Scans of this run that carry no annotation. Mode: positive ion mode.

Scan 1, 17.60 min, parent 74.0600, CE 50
high (30-100%): [46.065]

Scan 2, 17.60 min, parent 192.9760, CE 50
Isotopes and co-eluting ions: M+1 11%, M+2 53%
high (30-100%): [116.302; 131.576; 133.740]

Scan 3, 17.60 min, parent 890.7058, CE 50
high (30-100%): [733.293]

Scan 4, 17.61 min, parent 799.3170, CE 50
high (30-100%): [94.171; 110.071; 129.064]

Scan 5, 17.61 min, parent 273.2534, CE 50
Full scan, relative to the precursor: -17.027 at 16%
high (30-100%): [77.269; 87.705; 109.983; 174.581; 236.795]

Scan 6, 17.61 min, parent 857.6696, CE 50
high (30-100%): [459.940; 573.992; 587.537]

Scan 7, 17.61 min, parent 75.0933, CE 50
high (30-100%): [46.065; 47.068]
mid (5-30%): [61.289; 63.641]

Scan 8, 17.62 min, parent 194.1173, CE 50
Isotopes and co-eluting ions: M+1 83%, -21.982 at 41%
high (30-100%): [135.044; 194.118]
mid (5-30%): [58.065; 107.049]

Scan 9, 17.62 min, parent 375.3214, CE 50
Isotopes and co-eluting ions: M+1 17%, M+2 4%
high (30-100%): [89.030; 149.950; 177.131; 277.198]

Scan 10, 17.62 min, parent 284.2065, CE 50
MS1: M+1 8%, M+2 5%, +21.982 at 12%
high (30-100%): [51.729; 52.911; 68.908; 228.436; 240.912]

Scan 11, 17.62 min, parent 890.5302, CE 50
high (30-100%): [577.387]

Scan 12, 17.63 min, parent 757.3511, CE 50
high (30-100%): [756.605; 1225.092; 2254.165]

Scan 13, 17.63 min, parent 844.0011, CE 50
high (30-100%): [110.071; 115.088; 143.112; 303.062]

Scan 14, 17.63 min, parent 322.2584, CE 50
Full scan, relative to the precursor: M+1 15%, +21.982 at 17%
high (30-100%): [51.927; 94.567; 228.434]

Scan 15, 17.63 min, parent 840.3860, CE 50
high (30-100%): [224.232; 243.093; 312.770; 525.608]

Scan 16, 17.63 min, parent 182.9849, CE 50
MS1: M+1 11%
high (30-100%): [43.342; 43.410; 48.083; 64.353; 80.640; 106.421; 113.964; 119.521]

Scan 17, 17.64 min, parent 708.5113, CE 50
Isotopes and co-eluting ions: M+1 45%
high (30-100%): [327.077; 383.142; 439.204; 495.266; 551.330; 607.391]
mid (5-30%): [98.955; 173.125; 584.326]

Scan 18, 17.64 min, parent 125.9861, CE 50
high (30-100%): [42.396; 64.072; 81.133; 82.035; 86.576]

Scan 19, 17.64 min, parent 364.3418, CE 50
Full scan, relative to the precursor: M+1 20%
high (30-100%): [59.039; 84.965; 138.109; 221.861; 243.844]

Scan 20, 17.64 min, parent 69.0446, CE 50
high (30-100%): [69.045]
mid (5-30%): [41.219; 42.070; 42.092; 42.815; 44.893; 45.103; 46.075; 47.552; 50.720; 54.905; 54.976; 56.520; 56.542; 61.674; 63.059; 64.096; 64.376; 65.617; 65.638; 66.668; 67.279; 67.335]

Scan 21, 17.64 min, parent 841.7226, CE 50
high (30-100%): [663.557]

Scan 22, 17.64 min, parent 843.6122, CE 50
high (30-100%): [110.072; 276.716; 301.563; 520.963]

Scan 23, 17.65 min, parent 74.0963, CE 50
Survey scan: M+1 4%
high (30-100%): [74.096]
mid (5-30%): [46.065]

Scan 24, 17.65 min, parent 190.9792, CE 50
high (30-100%): [105.963; 141.730; 165.563]

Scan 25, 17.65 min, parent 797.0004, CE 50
high (30-100%): [433.558; 539.357]

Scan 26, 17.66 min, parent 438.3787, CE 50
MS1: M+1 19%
high (30-100%): [66.289; 75.238; 132.405; 274.985]

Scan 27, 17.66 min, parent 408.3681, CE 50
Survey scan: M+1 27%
high (30-100%): [71.829; 84.186; 138.955; 143.082; 180.868]

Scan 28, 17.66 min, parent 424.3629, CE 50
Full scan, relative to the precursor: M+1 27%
high (30-100%): [57.444; 64.418; 66.267; 89.061; 147.376; 242.648; 361.000; 390.835]

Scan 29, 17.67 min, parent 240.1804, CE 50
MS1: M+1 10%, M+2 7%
high (30-100%): [54.366; 54.717; 57.665; 118.242]

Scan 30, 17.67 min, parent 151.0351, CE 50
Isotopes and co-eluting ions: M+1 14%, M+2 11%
high (30-100%): [45.034; 82.014; 100.025; 110.009; 128.019]
mid (5-30%): [84.952]

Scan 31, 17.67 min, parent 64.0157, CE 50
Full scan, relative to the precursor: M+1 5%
high (30-100%): [41.934; 46.627; 51.262; 52.136]

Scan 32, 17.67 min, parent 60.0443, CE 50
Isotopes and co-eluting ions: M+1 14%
high (30-100%): [43.018; 60.044]
low (0-5%): [42.034]

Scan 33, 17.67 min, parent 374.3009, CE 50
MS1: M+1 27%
high (30-100%): [271.271; 302.010]

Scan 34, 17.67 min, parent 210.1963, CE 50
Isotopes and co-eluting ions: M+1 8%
high (30-100%): [49.225; 52.421; 128.647; 196.123; 197.714; 205.833; 207.960]

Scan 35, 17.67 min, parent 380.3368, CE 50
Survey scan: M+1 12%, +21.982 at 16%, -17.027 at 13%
high (30-100%): [65.618; 66.458; 70.689; 73.351; 75.685; 91.302; 98.260; 209.282; 258.899; 272.371]

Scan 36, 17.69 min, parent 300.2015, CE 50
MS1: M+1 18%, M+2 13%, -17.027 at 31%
high (30-100%): [69.006; 94.118; 98.368; 102.321; 113.500]

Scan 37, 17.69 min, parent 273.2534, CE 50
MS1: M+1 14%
high (30-100%): [153.882; 167.074; 168.177; 180.080; 186.031]

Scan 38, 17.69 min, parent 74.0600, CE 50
high (30-100%): [46.065]

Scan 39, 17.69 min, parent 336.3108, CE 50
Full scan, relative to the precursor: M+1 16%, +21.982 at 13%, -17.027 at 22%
high (30-100%): [51.882; 142.855; 231.357; 256.291; 303.229]

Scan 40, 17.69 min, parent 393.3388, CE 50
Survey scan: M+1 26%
high (30-100%): [251.169; 322.253]
mid (5-30%): [121.924; 146.111]

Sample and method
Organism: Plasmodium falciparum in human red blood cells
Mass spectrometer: Thermo Orbitrap Exploris 240
Sample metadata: material: red blood cells; dose: 41 µM; health: infected; time: 12 h; strain: PfD7-GFP; chromatography: HILIC; Atlantis Premier BEH Z-HILIC (100 x 2.1mm, 1.7um)
Dataset: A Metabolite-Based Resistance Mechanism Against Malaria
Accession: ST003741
